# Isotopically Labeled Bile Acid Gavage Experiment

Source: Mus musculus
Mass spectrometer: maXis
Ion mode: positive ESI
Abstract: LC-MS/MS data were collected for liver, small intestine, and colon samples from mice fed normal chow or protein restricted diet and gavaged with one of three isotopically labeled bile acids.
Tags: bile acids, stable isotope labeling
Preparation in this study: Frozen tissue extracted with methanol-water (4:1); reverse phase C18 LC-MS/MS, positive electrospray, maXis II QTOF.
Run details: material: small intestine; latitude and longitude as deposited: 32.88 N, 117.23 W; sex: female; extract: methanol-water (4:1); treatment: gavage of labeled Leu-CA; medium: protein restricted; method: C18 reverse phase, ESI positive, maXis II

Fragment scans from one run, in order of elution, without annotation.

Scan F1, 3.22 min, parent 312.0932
#m/z;int
91.052;4
93.069;3
103.052;13
116.070;2
118.062;3
120.010;7
120.080;100
121.083;13
136.076;3
149.059;3
166.089;2

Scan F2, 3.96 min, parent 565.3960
#m/z;int
86.094;7
120.079;5
129.099;10
132.102;5
147.116;7
151.111;8
182.058;5
337.254;9
390.231;5
480.276;5
481.267;5
484.294;6
516.190;6
537.393;7
562.275;12
563.283;13
565.397;100

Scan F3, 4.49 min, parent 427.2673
#m/z;int
105.071;8
123.041;6
125.022;10
125.096;8
145.102;5
161.091;5
163.074;5
193.124;6
201.124;9
223.095;5
224.103;5
237.105;5
247.136;5
273.057;5
273.147;8
307.185;6
335.216;5
347.179;5
425.213;5
425.247;13
427.266;100

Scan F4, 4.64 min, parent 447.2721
#m/z;int
95.083;4
111.080;8
125.095;4
129.102;4
135.115;5
149.093;4
154.085;4
159.110;5
191.103;4
211.058;6
373.205;4
447.271;100

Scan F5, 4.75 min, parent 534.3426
#m/z;int
120.081;2
139.108;2
175.115;2
182.079;2
201.038;2
213.107;2
237.120;2
245.111;2
281.135;3
293.207;2
310.067;2
326.211;4
344.221;21
345.225;2
362.232;100
363.234;33
364.242;3
393.176;2
531.380;2
532.288;2
534.339;7

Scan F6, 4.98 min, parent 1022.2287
#m/z;int
173.128;5
293.207;14
294.208;5
337.252;13
355.263;87
356.264;15
373.272;100
374.280;18
391.286;55
392.287;11
431.276;24
432.282;5
485.244;5
609.301;5
611.308;7
613.300;6
613.337;6
615.273;7
617.272;7
855.549;5

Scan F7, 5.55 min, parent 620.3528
#m/z;int
125.989;4
162.020;4
179.046;5
247.929;5
267.939;3
269.933;3
274.931;4
287.945;5
289.943;6
290.927;3
291.936;5
292.923;3
331.953;10
333.951;7
351.957;8
373.962;4
393.970;20
413.977;18
415.971;10
455.986;23
473.300;3
475.991;19
477.990;43
478.993;6
540.006;100
541.006;9
558.016;36
559.020;5

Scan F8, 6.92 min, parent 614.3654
#m/z;int
86.059;2
122.059;7
123.061;2
140.069;16
146.984;3
158.079;32
159.084;3
176.091;19
220.036;7
226.948;2
276.061;4
283.962;3
294.075;11
295.153;2
317.215;2
341.304;100
342.309;28
343.309;4
482.326;2
487.273;6
542.328;10
543.324;7
546.364;3
547.359;2
560.337;18
561.339;10
611.371;3
614.363;4

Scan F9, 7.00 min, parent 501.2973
#m/z;int
120.965;6
136.930;1
145.998;2
154.940;1
164.006;2
176.991;3
192.956;2
195.001;11
210.968;1
228.979;1
290.933;2
308.944;4
326.953;1
341.304;42
342.307;6
346.960;1
364.970;2
381.298;5
443.252;14
444.255;2
459.220;3
461.263;100
462.266;14
477.230;7
478.231;2
495.238;4
496.245;1

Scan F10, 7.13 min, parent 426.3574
#m/z;int
85.028;100
112.998;12
136.932;6
144.101;10
157.054;6
237.104;6
258.867;6
265.251;12
317.176;36
335.188;39
336.194;10
356.241;6
426.359;99

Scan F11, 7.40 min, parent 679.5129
#m/z;int
230.134;3
311.190;1
348.242;13
348.743;6
349.243;2
351.250;100
352.253;22
353.256;2

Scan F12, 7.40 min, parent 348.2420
#m/z;int
79.051;3
82.980;2
83.086;6
84.015;4
86.975;2
95.084;6
99.018;4
111.115;3
112.027;14
112.991;2
121.102;2
131.000;33
149.011;21
153.003;2
163.145;2
167.022;4
213.084;2
223.048;22
224.051;3
293.178;65
294.181;13
311.189;100
311.258;6
312.193;11
315.183;4
329.199;43
330.204;5
346.208;4

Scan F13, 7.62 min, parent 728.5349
#m/z;int
197.118;2
206.123;2
243.142;1
337.204;2
374.257;19
374.759;9
375.260;3
377.266;100
378.269;16
379.272;1

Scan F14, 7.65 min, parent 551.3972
#m/z;int
104.106;14
184.073;100
197.078;7
209.077;8
347.192;9
369.334;23
377.263;7
399.073;5
479.284;6
510.283;8
548.307;5
548.348;6
549.365;9
551.399;5

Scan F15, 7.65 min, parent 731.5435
#m/z;int
123.042;5
137.096;6
184.071;100
185.078;9
237.111;6
287.090;5
310.168;5
331.180;6
375.180;6
377.263;17
387.154;5
511.183;5
557.439;5
693.440;5
729.371;5
729.447;7

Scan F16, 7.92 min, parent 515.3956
#m/z;int
95.084;10
112.027;23
123.042;6
131.000;19
149.011;10
181.083;6
223.047;36
231.141;44
240.149;7
256.263;7
295.195;25
296.195;6
313.205;35
313.274;9
314.208;10
331.215;54
332.219;8
349.227;7
350.257;100
350.759;27
351.259;15
352.252;5
359.256;6
369.231;7
387.243;42
388.245;7
405.252;15
512.506;5

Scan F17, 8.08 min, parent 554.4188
#m/z;int
83.085;3
95.086;3
97.101;3
112.026;10
121.032;3
131.000;10
149.011;5
198.125;6
207.131;14
223.048;10
244.150;43
253.153;4
265.252;7
321.209;21
322.212;6
339.220;55
339.288;8
340.224;12
340.289;3
357.229;15
358.237;4
376.272;100
376.775;49
377.275;12
395.246;8
396.251;4
413.258;7
414.261;3

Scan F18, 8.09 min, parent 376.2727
#m/z;int
83.082;3
95.084;5
97.101;4
109.101;5
111.116;4
112.027;9
112.990;3
121.100;4
131.000;27
134.995;3
135.114;5
149.011;17
149.132;4
167.021;5
207.129;3
223.048;12
244.150;9
265.252;4
321.210;52
322.210;10
339.219;100
339.291;10
340.224;21
341.225;3
343.211;4
357.230;23
358.236;5
376.272;4

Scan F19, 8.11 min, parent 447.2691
#m/z;int
119.050;8
123.042;19
136.075;100
137.075;11
165.054;91
165.090;5
166.058;17
182.080;67
183.083;10
379.281;14
445.294;8

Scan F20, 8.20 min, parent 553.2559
#m/z;int
135.116;3
158.962;3
163.072;3
184.074;3
216.920;4
221.114;4
234.156;2
253.098;3
258.108;3
311.146;3
419.180;5
437.236;3
550.623;3
553.256;100

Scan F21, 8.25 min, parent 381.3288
#m/z;int
111.035;10
127.029;9
129.047;28
145.043;13
159.113;6
179.104;7
347.287;9
348.300;6
363.323;16
364.320;8
365.295;5
381.327;100

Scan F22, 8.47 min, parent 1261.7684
#m/z;int
126.053;4
138.054;2
186.076;20
187.077;2
204.086;58
205.090;6
223.091;1
327.230;1
366.138;100
367.143;17
368.145;4
554.525;2
555.517;1
572.530;4
573.528;3
1258.692;1

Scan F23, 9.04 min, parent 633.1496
#m/z;int
125.096;2
135.077;1
158.963;4
184.886;1
197.078;1
223.063;2
225.061;2
226.951;5
287.005;1
301.060;1
337.302;2
355.255;1
356.065;2
357.069;3
631.452;3
631.531;1
633.151;100

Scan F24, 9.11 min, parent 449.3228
#m/z;int
90.974;5
145.085;11
158.963;7
179.068;6
193.079;5
263.159;8
339.293;7
447.219;7
447.344;16
449.323;100

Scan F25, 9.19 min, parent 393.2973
#m/z;int
80.950;4
149.021;3
281.169;8
282.174;6
333.158;3
393.297;100

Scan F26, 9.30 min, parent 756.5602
#m/z;int
146.979;1
184.072;22
185.075;1
216.922;1
226.950;1
502.339;1
576.501;1
756.560;100

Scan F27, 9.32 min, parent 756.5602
#m/z;int
184.072;12
185.075;1
226.952;1
502.337;1
756.560;100

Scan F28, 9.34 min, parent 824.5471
#m/z;int
137.057;4
137.092;5
146.981;10
148.003;5
158.961;9
184.072;29
185.073;7
200.950;9
216.925;4
226.953;11
336.929;4
352.899;5
411.198;5
623.515;4
645.484;20
646.503;5
697.489;4
756.562;100
757.567;47
758.568;17
759.560;6
769.478;8
770.493;5
771.498;4
821.516;6
821.596;6
822.558;9
824.550;5

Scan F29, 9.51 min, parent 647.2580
#m/z;int
115.963;5
117.956;2
123.042;2
142.937;28
144.936;2
156.990;2
164.919;100
166.916;3
195.921;4
197.918;2
213.930;5
226.952;2
231.941;3
232.906;38
236.945;4
250.918;2
254.960;2
264.846;4
307.148;2
335.181;2
335.258;2
363.286;2
369.348;4
423.250;2
424.258;2
453.286;2
511.278;2
645.468;5

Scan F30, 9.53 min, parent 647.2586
#m/z;int
115.962;5
142.938;17
144.937;2
156.989;4
158.984;2
164.919;100
166.914;3
195.918;2
197.080;2
213.929;3
215.928;2
231.942;2
232.906;33
234.904;2
236.943;4
237.103;1
254.958;2
264.849;3
335.181;4
335.258;5
363.284;1
369.349;2
425.275;1
454.302;1
511.283;2
512.282;1
644.456;1
645.472;5

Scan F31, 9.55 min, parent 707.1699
#m/z;int
123.042;4
142.939;12
164.919;63
166.915;4
184.072;31
185.077;5
197.078;3
200.951;8
216.918;3
222.879;23
223.098;2
224.878;12
226.953;7
232.907;18
233.907;3
234.904;4
267.131;2
290.866;8
292.861;2
300.897;2
333.202;4
335.248;3
378.916;3
704.382;3
704.502;4
705.454;3
705.502;13
707.168;100

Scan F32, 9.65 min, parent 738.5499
#m/z;int
164.918;2
184.072;2
200.952;1
311.255;1
484.325;1
597.480;1
738.550;100

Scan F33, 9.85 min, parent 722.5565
#m/z;int
123.042;8
142.934;5
158.962;12
164.919;8
179.065;7
184.072;68
200.953;20
216.919;5
226.949;32
242.937;6
243.938;5
266.284;9
267.290;18
272.255;5
273.261;11
284.293;16
285.306;9
378.917;9
538.522;16
539.523;61
540.530;6
556.524;5
557.536;12
578.517;8
685.444;10
719.505;8
720.572;8
722.555;100

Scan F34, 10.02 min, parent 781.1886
#m/z;int
86.097;2
124.998;1
146.981;4
158.964;3
184.072;100
185.076;3
200.952;3
216.921;2
226.950;7
232.907;1
242.936;1
310.926;1
336.925;1
599.505;2
723.495;2
777.559;1
778.548;2
779.424;1
779.557;1
781.191;19

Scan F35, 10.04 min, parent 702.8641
#m/z;int
90.975;6
123.042;7
137.057;4
158.963;26
184.071;23
195.098;3
200.951;6
216.919;4
226.951;100
253.102;3
284.301;2
294.942;6
295.149;2
307.016;3
311.145;4
362.925;20
365.154;2
379.166;3
430.914;8
564.501;2
565.498;3
645.377;3
672.373;2
699.563;3
701.312;3

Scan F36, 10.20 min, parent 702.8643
#m/z;int
83.085;3
90.976;6
123.041;2
137.057;2
147.001;3
158.963;23
184.071;5
193.078;2
197.078;2
200.952;6
216.924;6
218.915;2
221.117;2
226.950;100
227.951;6
267.119;2
294.940;9
335.260;2
336.919;2
362.927;23
391.241;2
430.912;8
631.484;3
671.381;2
699.491;4
700.383;2
700.510;2
701.357;4

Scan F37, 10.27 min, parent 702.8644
#m/z;int
90.975;7
137.055;2
158.963;25
174.952;3
184.073;6
193.082;2
200.949;6
207.102;2
209.081;2
216.920;9
218.917;4
226.950;100
227.952;4
228.955;2
243.943;3
294.939;4
295.151;2
352.896;2
362.925;25
425.217;2
430.912;3
431.923;2
699.371;2
699.494;4
699.556;2
699.997;5
700.523;2
700.992;2

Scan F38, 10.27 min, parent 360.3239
#m/z;int
90.975;100
97.063;6
107.966;5
158.962;78
184.982;6
226.949;12
340.229;8

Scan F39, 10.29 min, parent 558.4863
#m/z;int
80.946;8
82.944;5
90.975;14
123.039;8
132.985;3
158.964;51
161.017;4
181.080;3
193.085;3
200.951;12
209.078;3
216.921;47
218.918;8
223.096;4
226.950;67
237.108;7
254.245;6
266.284;5
284.294;11
285.300;4
311.147;4
326.309;4
352.903;4
520.509;4
538.516;13
539.528;5
555.480;3
558.486;100

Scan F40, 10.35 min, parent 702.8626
#m/z;int
90.976;5
123.041;2
137.058;2
158.963;24
181.080;3
184.071;2
193.085;2
196.103;1
197.078;4
200.951;5
211.093;3
216.919;5
226.951;100
227.955;5
265.139;2
287.195;2
294.938;8
295.947;2
362.924;16
369.192;2
371.166;2
430.910;5
578.508;2
633.513;2
699.417;6
699.979;2
700.416;13
700.548;2

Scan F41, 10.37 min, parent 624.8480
#m/z;int
90.976;3
123.041;4
158.963;11
200.951;5
209.077;2
216.922;11
218.919;4
223.092;2
226.951;26
237.148;1
267.119;1
291.187;2
351.955;1
352.897;2
393.972;1
413.970;2
415.971;2
455.990;2
457.987;1
475.998;3
477.993;4
540.008;11
541.007;1
558.016;4
558.484;1
621.423;3
622.029;100
623.032;12

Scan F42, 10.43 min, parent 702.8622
#m/z;int
90.976;7
123.041;3
153.053;2
158.963;26
181.084;2
200.951;5
216.921;4
221.112;3
226.950;100
227.953;6
255.119;2
268.125;2
275.081;2
294.934;4
362.923;15
378.913;3
430.911;8
483.228;3
578.512;2
645.370;4
647.353;2
655.337;2
671.383;25
672.391;11
673.387;4
674.396;2
685.401;3
700.476;2

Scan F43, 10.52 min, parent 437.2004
#m/z;int
90.975;32
123.041;100
137.057;31
162.998;57
163.071;32
175.032;54
177.088;61
181.047;38
181.082;89
193.081;83
195.099;41
209.075;59
221.110;47
233.114;48
235.131;40
237.109;84
249.107;40
251.126;54
255.116;33
275.129;35
277.140;55
279.156;45
295.154;41
307.112;39
307.146;32
347.179;40
435.228;46
435.310;33

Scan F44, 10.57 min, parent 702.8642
#m/z;int
90.974;3
123.039;1
132.985;1
158.963;23
175.035;1
179.066;1
181.084;1
184.071;2
193.083;1
195.100;1
197.075;3
200.950;3
216.921;3
218.919;2
226.951;100
227.952;5
228.953;2
237.108;2
251.122;2
294.936;6
362.926;13
430.914;5
633.514;1
641.508;1
671.382;1
699.533;1
700.387;1
701.339;2

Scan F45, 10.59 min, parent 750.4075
#m/z;int
158.963;2
216.921;4
226.949;5
352.894;1
693.349;2
694.349;1
695.347;1
709.380;100
710.383;47
711.380;48
712.383;19
713.388;3

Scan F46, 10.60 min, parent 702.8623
#m/z;int
90.975;6
123.039;3
137.062;2
138.064;2
158.963;28
159.967;2
179.068;2
181.084;2
198.082;1
200.949;5
209.082;2
216.922;7
218.925;1
226.950;100
227.955;6
261.103;2
271.117;1
277.169;1
294.937;6
307.153;1
359.184;1
362.926;18
363.932;1
430.909;8
671.392;3
672.377;2
699.361;1
700.553;2

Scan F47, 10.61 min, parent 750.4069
#m/z;int
158.962;1
216.922;2
226.949;5
693.349;2
709.381;100
710.383;50
711.380;56
712.381;19
713.387;3

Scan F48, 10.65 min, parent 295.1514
#m/z;int
90.976;100
123.042;6
158.963;28
177.089;4
179.065;11
180.069;5
226.948;10
235.093;3
235.132;3
237.110;17
254.284;4
293.134;7
295.150;9

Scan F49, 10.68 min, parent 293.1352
#m/z;int
90.975;100
124.043;5
158.962;57
179.066;22
226.951;10
235.094;12
237.108;22
291.156;8

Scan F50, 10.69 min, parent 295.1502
#m/z;int
90.976;100
123.040;6
158.963;26
163.075;4
177.112;3
179.067;12
195.098;6
221.118;4
226.951;8
235.095;5
235.130;5
237.110;12
293.132;3
295.148;5

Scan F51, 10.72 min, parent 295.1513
#m/z;int
83.085;3
90.975;100
123.039;5
158.962;54
179.066;17
195.097;4
223.093;3
235.090;6
237.107;19
293.134;7
293.169;5
295.148;7
